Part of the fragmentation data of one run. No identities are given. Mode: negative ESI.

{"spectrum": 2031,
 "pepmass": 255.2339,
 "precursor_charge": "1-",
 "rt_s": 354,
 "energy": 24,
 "peak_mz": [253.2175,255.2335],
 "rel_int": [1,100]}

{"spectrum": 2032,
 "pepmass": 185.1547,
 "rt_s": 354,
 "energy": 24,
 "peak_mz": [59.0126,71.9600,79.9315,140.9393,141.0909,159.0148,185.1541],
 "rel_int": [12,8,8,13,11,22,100]}

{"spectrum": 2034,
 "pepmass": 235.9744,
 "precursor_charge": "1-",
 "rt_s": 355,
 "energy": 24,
 "peak_mz": [59.0125,191.9834],
 "rel_int": [100,5]}

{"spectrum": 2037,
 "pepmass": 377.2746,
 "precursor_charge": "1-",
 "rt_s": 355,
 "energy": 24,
 "peak_mz": [52.4004,58.3029,71.2782,74.5162,80.2162,115.3560,165.0102,278.4896,293.1800],
 "rel_int": [68,75,77,78,77,83,89,100,94]}

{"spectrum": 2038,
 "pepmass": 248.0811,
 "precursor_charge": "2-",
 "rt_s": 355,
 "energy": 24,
 "peak_mz": [52.5373,54.8548,56.5190,65.3728,121.2380,147.0413,184.0913,202.9570,248.0807,329.0967,434.1407],
 "rel_int": [15,14,15,15,17,17,20,17,100,18,20]}

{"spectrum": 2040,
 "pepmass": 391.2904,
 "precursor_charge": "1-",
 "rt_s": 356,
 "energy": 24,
 "peak_mz": [59.0125],
 "rel_int": [100]}

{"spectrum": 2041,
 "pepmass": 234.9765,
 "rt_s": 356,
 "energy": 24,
 "peak_mz": [59.0125,191.9835,207.9527],
 "rel_int": [100,7,4]}

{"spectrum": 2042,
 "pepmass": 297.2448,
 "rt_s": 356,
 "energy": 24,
 "peak_mz": [243.9595,297.2451],
 "rel_int": [15,100]}

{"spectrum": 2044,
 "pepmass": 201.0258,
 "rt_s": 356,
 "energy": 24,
 "peak_mz": [59.0126,77.1042,96.8803,116.9275,157.0351,159.8926,199.1339,199.1702,201.0265],
 "rel_int": [100,6,4,50,14,5,15,63,29]}

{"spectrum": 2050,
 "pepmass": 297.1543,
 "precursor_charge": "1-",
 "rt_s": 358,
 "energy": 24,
 "peak_mz": [50.0757,69.9119,295.2272,297.1537],
 "rel_int": [2,2,3,100]}

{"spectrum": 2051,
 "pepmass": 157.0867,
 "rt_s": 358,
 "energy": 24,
 "peak_mz": [57.9742,59.0124,98.9382,99.9249,100.9324,111.0806,113.0960,113.9252,115.9197,116.9274,157.0865],
 "rel_int": [4,10,6,8,32,4,12,20,100,8,31]}

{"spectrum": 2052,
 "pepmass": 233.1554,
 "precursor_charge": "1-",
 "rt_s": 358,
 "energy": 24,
 "peak_mz": [59.0125,68.0691,93.8893,189.8763,192.2476,233.1550],
 "rel_int": [12,3,3,4,3,100]}

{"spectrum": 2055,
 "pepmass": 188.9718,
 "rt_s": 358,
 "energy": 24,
 "peak_mz": [59.0124,61.9868,65.0898,73.0898,159.0146,160.9761,161.0124,187.0098,187.1344,188.9720],
 "rel_int": [52,12,14,13,100,84,27,22,21,21]}

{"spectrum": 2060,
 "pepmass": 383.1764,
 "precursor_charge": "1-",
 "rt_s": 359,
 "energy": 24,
 "peak_mz": [59.0125,65.0770,159.0945,323.1556,325.0008],
 "rel_int": [100,9,12,21,15]}

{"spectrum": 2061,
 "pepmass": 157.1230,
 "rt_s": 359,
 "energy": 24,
 "peak_mz": [57.9743,59.0124,98.9379,99.9242,100.9325,113.0959,113.9254,114.9332,115.9197,116.9274,139.0755,157.1228],
 "rel_int": [6,9,5,4,26,5,18,4,85,6,3,100]}

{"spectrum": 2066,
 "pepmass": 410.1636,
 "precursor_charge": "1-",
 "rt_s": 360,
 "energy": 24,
 "peak_mz": [61.9871,92.0748,234.1131,302.2294,311.7009,325.1850,326.1877,332.0404,399.0442],
 "rel_int": [23,20,15,15,16,100,38,16,17]}

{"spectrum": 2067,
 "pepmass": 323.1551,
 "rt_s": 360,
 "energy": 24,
 "peak_mz": [78.0906,80.0255,92.0751,95.0140,308.6744,323.1565],
 "rel_int": [30,31,38,28,33,100]}

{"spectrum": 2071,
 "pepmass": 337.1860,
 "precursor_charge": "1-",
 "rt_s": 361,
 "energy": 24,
 "peak_mz": [54.8286,56.6151,65.4496,76.5317,83.4270,155.7290,176.4011,277.4716,337.1847],
 "rel_int": [12,16,12,12,13,14,14,14,100]}

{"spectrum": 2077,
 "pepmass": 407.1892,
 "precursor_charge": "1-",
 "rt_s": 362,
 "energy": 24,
 "peak_mz": [92.0739,93.9410,105.8484,216.1357,230.8058,253.2450,325.1850,326.1875],
 "rel_int": [15,10,10,10,9,9,100,19]}

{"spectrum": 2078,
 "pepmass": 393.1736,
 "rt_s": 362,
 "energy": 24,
 "peak_mz": [59.0126,109.9815,129.0791,129.1670,275.1273,311.1693,325.1857],
 "rel_int": [100,5,6,6,6,10,39]}

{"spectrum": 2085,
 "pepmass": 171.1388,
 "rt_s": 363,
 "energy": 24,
 "peak_mz": [54.9471,57.0332,73.0154,103.9550,115.9187,127.1118,144.9988,153.0921,168.9885,169.0869,171.1385],
 "rel_int": [6,6,7,7,9,19,8,9,7,8,100]}

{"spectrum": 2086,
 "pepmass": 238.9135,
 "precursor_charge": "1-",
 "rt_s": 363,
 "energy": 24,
 "peak_mz": [57.9562,59.0125,60.0156,61.9870,92.0718,92.0769,107.0939,114.9331,116.9275,139.0789,148.9661,194.9057,195.9063,238.9131],
 "rel_int": [8,100,8,29,9,9,8,9,31,8,9,49,9,20]}

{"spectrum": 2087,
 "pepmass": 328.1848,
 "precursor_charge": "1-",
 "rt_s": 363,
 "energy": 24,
 "peak_mz": [326.1884,328.1867],
 "rel_int": [100,9]}

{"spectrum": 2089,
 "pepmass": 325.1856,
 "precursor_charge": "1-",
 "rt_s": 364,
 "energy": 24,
 "peak_mz": [183.0113,325.1852],
 "rel_int": [2,100]}

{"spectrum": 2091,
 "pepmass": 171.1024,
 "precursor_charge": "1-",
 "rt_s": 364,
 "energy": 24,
 "peak_mz": [59.0127,61.9477,61.9870,71.0486,89.0232,106.1135,127.0758,127.1119,168.9881,169.0871,171.1023],
 "rel_int": [16,9,14,13,18,10,24,39,11,16,100]}

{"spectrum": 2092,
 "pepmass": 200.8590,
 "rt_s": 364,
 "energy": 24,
 "peak_mz": [59.0125,99.9246,116.9273,155.1449,157.0349,159.0142,159.8929,199.1336,199.1703,200.8586],
 "rel_int": [70,5,30,4,8,5,6,9,100,24]}

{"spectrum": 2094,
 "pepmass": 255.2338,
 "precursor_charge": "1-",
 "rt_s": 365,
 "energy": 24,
 "peak_mz": [253.2190,255.2336],
 "rel_int": [2,100]}

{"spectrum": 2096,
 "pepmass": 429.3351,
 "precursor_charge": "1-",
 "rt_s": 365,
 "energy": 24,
 "peak_mz": [59.0124,73.9001,92.0768,102.0549,262.2988],
 "rel_int": [90,29,34,100,25]}

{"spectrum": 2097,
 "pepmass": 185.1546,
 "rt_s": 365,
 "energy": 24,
 "peak_mz": [59.0124,115.9197,116.9275,141.1283,159.0149,183.1385,185.1544],
 "rel_int": [8,14,11,12,13,15,100]}

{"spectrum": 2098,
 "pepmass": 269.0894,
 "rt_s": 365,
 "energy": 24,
 "peak_mz": [59.0126,121.0094,237.2691,237.8720,256.2633,267.2343],
 "rel_int": [100,17,22,30,18,38]}

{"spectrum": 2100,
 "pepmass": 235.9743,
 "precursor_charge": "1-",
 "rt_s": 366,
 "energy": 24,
 "peak_mz": [59.0125,191.9837],
 "rel_int": [100,7]}

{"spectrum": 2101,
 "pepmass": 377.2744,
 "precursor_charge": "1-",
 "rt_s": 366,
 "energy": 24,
 "peak_mz": [53.0000,56.1809,65.6824,69.4975,79.6113,114.2666,141.3026,141.6835,218.4478,227.7756],
 "rel_int": [88,67,100,75,85,87,88,84,88,99]}

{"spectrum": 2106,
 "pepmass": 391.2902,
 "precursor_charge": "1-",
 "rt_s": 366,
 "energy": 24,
 "peak_mz": [59.0125],
 "rel_int": [100]}

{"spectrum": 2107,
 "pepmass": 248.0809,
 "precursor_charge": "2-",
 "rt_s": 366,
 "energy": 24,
 "peak_mz": [59.0127,63.7237,69.2649,85.9878,112.0874,246.0297,248.0808,288.9264,328.5605,430.3741],
 "rel_int": [14,11,13,12,12,13,100,13,13,13]}

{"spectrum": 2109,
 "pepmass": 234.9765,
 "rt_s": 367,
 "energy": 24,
 "peak_mz": [59.0125,191.9835,207.9525],
 "rel_int": [100,7,5]}

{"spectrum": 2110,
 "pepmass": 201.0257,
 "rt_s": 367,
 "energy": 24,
 "peak_mz": [59.0126,63.9748,73.0895,92.0729,92.0781,99.9248,116.9202,116.9275,117.8833,157.0351,159.8932,199.1333,199.1702,201.0256],
 "rel_int": [97,4,5,6,5,7,7,35,5,12,6,16,100,22]}

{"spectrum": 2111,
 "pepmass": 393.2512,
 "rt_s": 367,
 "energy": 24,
 "peak_mz": [59.0126,61.9872,129.0892,233.2045,325.1860,326.1895],
 "rel_int": [100,5,5,6,48,12]}

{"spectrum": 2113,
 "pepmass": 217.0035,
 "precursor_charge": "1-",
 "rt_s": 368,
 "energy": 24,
 "peak_mz": [59.0126,61.9867,91.0061,116.9277,161.1202,171.8849,174.9920,199.8506,201.9480,215.0098,217.0032],
 "rel_int": [100,11,6,11,6,13,61,13,7,13,61]}

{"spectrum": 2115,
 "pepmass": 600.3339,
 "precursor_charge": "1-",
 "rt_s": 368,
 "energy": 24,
 "peak_mz": [65.8859,71.9714,118.8899,241.2500,301.2189,358.9194,409.7068],
 "rel_int": [26,30,28,37,100,35,34]}

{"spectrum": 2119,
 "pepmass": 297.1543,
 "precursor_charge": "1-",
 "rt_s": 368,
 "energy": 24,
 "peak_mz": [53.9100,92.0736,176.9065,297.1540],
 "rel_int": [2,3,2,100]}

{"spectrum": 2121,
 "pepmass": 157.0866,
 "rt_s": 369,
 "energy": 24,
 "peak_mz": [57.9743,59.0125,98.9379,99.9245,100.9325,113.0962,113.9250,115.9197,157.0867],
 "rel_int": [5,8,5,5,29,5,25,100,24]}

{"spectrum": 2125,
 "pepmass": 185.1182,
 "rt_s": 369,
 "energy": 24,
 "peak_mz": [59.0125,97.9649,115.9198,140.8993,140.9387,141.0910,159.0145,165.0456,183.1006,183.1395,185.1183],
 "rel_int": [21,13,30,14,14,13,17,12,18,15,100]}

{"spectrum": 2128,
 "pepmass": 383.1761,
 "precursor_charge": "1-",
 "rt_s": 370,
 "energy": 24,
 "peak_mz": [50.9706,59.0126,323.1551,325.1848,339.0285],
 "rel_int": [9,100,23,31,11]}

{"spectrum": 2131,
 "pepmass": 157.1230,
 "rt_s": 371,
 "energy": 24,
 "peak_mz": [57.9742,59.0125,89.0228,98.9379,99.9247,100.9326,113.0962,113.9252,115.9198,116.9276,157.1228],
 "rel_int": [5,10,5,9,6,33,12,24,99,11,100]}

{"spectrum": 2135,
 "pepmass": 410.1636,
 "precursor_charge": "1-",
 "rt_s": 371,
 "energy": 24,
 "peak_mz": [58.9338,61.9871,142.8892,177.2133,287.2021,325.1853,326.1884],
 "rel_int": [7,11,8,8,8,100,27]}

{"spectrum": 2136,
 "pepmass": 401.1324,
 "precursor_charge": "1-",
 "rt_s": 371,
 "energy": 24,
 "peak_mz": [64.1937,72.4910,73.0928,77.5322,77.8000,87.1399,156.7440,213.6924,254.7043,269.0346,273.4643,330.8850],
 "rel_int": [21,21,20,26,20,24,23,25,26,100,24,28]}

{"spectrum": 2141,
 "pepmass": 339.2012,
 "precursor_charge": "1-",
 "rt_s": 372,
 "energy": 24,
 "peak_mz": [54.9065,98.0680,267.1525,337.1842,339.2009],
 "rel_int": [4,5,6,8,100]}

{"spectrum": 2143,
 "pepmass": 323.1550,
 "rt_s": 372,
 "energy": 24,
 "peak_mz": [50.6791,94.1955,119.3289,123.6658,152.5595,191.0562,323.1540],
 "rel_int": [21,22,18,19,20,23,100]}

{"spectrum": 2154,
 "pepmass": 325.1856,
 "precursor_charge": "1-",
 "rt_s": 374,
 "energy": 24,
 "peak_mz": [183.0112,325.1851],
 "rel_int": [1,100]}

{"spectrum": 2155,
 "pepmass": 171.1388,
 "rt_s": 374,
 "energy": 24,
 "peak_mz": [58.0285,127.1120,144.9987,154.9472,171.1383],
 "rel_int": [7,16,14,10,100]}

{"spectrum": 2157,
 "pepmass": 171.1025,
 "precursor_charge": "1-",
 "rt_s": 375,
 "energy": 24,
 "peak_mz": [53.9536,89.0232,92.0744,127.1118,128.1151,140.8663,153.0916,171.1022],
 "rel_int": [6,23,13,25,8,7,11,100]}

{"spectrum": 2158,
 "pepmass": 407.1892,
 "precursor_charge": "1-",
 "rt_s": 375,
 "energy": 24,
 "peak_mz": [54.9722,57.0524,57.9644,161.9352,161.9488,272.1133,325.1849],
 "rel_int": [16,16,15,19,21,20,100]}

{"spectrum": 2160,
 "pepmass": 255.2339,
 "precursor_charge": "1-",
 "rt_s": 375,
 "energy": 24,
 "peak_mz": [253.2184,255.2335],
 "rel_int": [1,100]}

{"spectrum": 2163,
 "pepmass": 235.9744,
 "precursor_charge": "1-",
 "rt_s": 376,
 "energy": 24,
 "peak_mz": [59.0125,191.9830],
 "rel_int": [100,6]}

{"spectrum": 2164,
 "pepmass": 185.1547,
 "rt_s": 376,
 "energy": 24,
 "peak_mz": [59.0124,63.9024,67.8885,78.0524,92.0718,92.0767,100.8519,114.1249,115.9196,115.9294,159.0148,163.0738,167.1875,185.1544],
 "rel_int": [15,9,9,9,14,12,9,9,18,9,25,11,10,100]}

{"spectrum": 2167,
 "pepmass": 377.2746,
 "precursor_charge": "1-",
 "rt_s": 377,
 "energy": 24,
 "peak_mz": [51.7816,52.9228,58.4720,58.7726,60.7260,70.9977,71.1667,77.9492,123.5453,124.6904,165.4246,207.4328,209.3679],
 "rel_int": [66,65,65,74,77,72,68,71,84,75,75,100,92]}

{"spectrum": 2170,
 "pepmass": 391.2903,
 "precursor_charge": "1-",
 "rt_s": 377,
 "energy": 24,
 "peak_mz": [59.0126],
 "rel_int": [100]}

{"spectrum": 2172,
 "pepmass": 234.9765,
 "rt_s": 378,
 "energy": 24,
 "peak_mz": [59.0126,191.9841],
 "rel_int": [100,9]}

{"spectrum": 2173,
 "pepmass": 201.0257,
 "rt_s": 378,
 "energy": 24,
 "peak_mz": [59.0126,61.0702,95.9179,99.9246,116.9275,157.0352,159.8929,199.1341,199.1706,201.0254],
 "rel_int": [100,5,5,12,51,9,6,20,53,30]}

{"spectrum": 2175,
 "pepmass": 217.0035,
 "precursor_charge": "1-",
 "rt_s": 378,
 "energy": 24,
 "peak_mz": [59.0126,62.9949,81.0969,115.8421,171.8834,174.9922,199.8512,215.0097,217.0028],
 "rel_int": [100,5,5,7,10,61,8,14,54]}

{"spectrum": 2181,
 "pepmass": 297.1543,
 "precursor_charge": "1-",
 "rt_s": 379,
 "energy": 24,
 "peak_mz": [297.1538,297.2122,297.2445,297.2778],
 "rel_int": [100,3,21,5]}

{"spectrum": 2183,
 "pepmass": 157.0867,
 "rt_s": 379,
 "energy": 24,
 "peak_mz": [57.9742,59.0125,98.9380,100.9325,113.0962,113.9251,115.9197,116.9278,157.0868],
 "rel_int": [12,9,6,32,9,24,100,8,30]}

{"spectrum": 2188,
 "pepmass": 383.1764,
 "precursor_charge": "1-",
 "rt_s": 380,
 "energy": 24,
 "peak_mz": [59.0125,63.9952,115.0850,323.1551],
 "rel_int": [100,7,8,21]}

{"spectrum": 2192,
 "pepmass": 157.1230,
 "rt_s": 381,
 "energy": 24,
 "peak_mz": [57.9743,59.0124,92.0742,98.9380,100.9326,113.0963,113.9256,115.9196,116.9273,157.1228],
 "rel_int": [10,12,5,8,30,9,18,88,6,100]}

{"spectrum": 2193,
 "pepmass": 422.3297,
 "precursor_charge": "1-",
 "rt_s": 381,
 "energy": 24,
 "peak_mz": [59.0126,61.0565,76.8968,80.9640,92.0758,95.0341,177.1148,186.1066,405.9141],
 "rel_int": [100,11,10,12,17,14,13,16,15]}

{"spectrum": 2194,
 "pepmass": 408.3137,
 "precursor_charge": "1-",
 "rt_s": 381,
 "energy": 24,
 "peak_mz": [52.9313,57.0042,59.0124,69.9378,175.0737,325.1882,370.2551],
 "rel_int": [31,31,100,41,38,72,42]}

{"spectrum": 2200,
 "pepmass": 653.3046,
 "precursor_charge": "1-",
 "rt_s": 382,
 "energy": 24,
 "peak_mz": [60.9242,86.0217,167.0035,206.1576,352.3452,653.3006],
 "rel_int": [16,19,20,25,27,100]}

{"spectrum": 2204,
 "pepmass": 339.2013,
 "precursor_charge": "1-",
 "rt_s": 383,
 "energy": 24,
 "peak_mz": [67.9558,71.8986,108.0896,138.9528,339.2008],
 "rel_int": [1,1,1,1,100]}

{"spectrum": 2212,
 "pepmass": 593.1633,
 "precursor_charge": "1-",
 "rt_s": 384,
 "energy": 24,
 "peak_mz": [145.8838,148.0226,169.1822,284.3161,561.1097,593.1625],
 "rel_int": [31,35,32,31,35,100]}

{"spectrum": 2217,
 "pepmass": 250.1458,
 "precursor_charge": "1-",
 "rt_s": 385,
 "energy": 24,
 "peak_mz": [50.0807,51.9979,74.9358,79.0067,91.1070,229.9274,245.7482,248.0799,250.1453],
 "rel_int": [9,9,10,11,10,11,12,34,100]}

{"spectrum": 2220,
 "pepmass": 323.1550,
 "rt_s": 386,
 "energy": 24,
 "peak_mz": [62.0157,191.0556,263.1559,303.7156,309.7314,323.1558],
 "rel_int": [20,37,28,25,26,100]}

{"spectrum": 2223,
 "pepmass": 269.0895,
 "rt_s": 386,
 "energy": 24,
 "peak_mz": [59.0126,67.0982,237.8720,267.2335],
 "rel_int": [100,17,25,42]}

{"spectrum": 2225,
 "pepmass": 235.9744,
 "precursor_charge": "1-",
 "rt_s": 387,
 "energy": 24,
 "peak_mz": [59.0125,191.9832],
 "rel_int": [100,6]}

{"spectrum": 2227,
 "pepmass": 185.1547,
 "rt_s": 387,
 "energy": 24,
 "peak_mz": [59.0124,115.9200,140.9387,159.0145,185.1546],
 "rel_int": [12,12,9,26,100]}

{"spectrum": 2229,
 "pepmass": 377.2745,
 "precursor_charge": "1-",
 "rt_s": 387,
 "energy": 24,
 "peak_mz": [61.4326,68.2084,78.3891,97.4160,164.7389,167.0488,246.7085,251.4363,361.3852],
 "rel_int": [77,78,80,84,89,90,96,100,100]}

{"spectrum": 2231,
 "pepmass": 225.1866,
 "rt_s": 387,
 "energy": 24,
 "peak_mz": [61.9870,85.6178,94.8226,97.1478,225.1854],
 "rel_int": [35,14,14,14,100]}

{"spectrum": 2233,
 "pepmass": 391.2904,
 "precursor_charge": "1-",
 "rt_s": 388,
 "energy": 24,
 "peak_mz": [59.0125],
 "rel_int": [100]}

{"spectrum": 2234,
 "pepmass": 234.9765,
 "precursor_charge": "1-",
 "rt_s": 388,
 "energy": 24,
 "peak_mz": [59.0126,191.9836,207.9532],
 "rel_int": [100,7,7]}

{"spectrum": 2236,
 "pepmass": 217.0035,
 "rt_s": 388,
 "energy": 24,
 "peak_mz": [58.0355,59.0126,61.9870,62.9298,111.0116,116.9273,156.9854,171.8856,174.9921,192.0548,199.8517,215.0098,217.0034],
 "rel_int": [5,100,15,5,6,11,7,11,72,7,14,17,72]}

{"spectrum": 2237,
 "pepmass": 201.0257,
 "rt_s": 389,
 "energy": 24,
 "peak_mz": [59.0126,77.0216,116.9276,155.1080,157.0358,199.1335,199.1701,201.0255],
 "rel_int": [100,6,45,7,8,20,71,28]}

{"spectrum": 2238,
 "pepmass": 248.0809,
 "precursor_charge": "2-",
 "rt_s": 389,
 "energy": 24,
 "peak_mz": [50.4416,55.2896,57.2107,67.8465,103.9928,106.3161,109.4847,136.6262,137.7444,137.8284,150.0752,232.0983,248.0802,289.6774],
 "rel_int": [12,16,13,15,15,16,17,17,16,17,19,17,100,17]}

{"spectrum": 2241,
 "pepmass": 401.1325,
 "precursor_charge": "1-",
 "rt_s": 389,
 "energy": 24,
 "peak_mz": [207.7577,264.7540,269.0345,270.0326],
 "rel_int": [23,20,100,21]}

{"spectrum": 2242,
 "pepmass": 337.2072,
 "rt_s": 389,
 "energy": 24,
 "peak_mz": [57.0761,207.9783,299.0875,337.2099],
 "rel_int": [15,17,18,100]}

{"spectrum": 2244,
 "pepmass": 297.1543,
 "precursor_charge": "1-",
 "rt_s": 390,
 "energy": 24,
 "peak_mz": [100.0405,183.0128,214.9417,228.1253,295.2270,297.1538],
 "rel_int": [3,3,2,2,2,100]}

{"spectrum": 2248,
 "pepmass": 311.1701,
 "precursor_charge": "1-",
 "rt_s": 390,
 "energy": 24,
 "peak_mz": [79.0603,311.1696],
 "rel_int": [1,100]}

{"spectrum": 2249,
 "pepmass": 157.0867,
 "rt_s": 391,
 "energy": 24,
 "peak_mz": [57.9744,59.0124,98.9381,99.9249,100.9325,113.0958,113.9252,114.9329,115.9197,116.9276,130.0404,155.1072,157.0864],
 "rel_int": [8,13,6,4,26,7,22,4,100,4,7,7,32]}

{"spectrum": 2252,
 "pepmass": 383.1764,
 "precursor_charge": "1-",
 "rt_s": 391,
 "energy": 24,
 "peak_mz": [59.0125,81.5526,99.6214,108.3608,141.1936,234.0390,305.5715,323.1540,331.4292],
 "rel_int": [100,8,8,10,9,8,10,26,10]}

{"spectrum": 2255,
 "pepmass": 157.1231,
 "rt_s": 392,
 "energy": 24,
 "peak_mz": [59.0124,99.9245,100.9322,113.0958,113.9254,114.9335,115.9197,116.9273,157.1228],
 "rel_int": [14,7,26,9,26,4,94,8,100]}

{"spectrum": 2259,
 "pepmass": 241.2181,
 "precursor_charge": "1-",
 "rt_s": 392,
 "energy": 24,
 "peak_mz": [59.0124,61.9869,70.9364,92.0725,92.0777,142.1561,225.1504,239.2032,241.2176],
 "rel_int": [5,7,3,4,3,3,4,3,100]}

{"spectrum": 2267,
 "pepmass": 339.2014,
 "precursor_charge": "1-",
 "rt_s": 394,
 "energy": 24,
 "peak_mz": [105.1054,183.0120,266.8735,337.2080,339.2007],
 "rel_int": [1,1,1,9,100]}

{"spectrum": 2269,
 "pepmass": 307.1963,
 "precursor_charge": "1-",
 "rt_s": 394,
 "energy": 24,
 "peak_mz": [61.9869,92.0762,187.0047,193.8708,289.1172,307.1949],
 "rel_int": [15,21,14,13,14,100]}

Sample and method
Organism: Homo sapiens
MS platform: Thermo Q Exactive Orbitrap
This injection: strain: THP1; material: cultured cells; genotype: IFITM3 overexpression; chromatography: Reversed phase; ACQUITY UPLC HSS T3 (150 x 2.1mm,1.8um); group: THP1 Oe-IFITM3
Project: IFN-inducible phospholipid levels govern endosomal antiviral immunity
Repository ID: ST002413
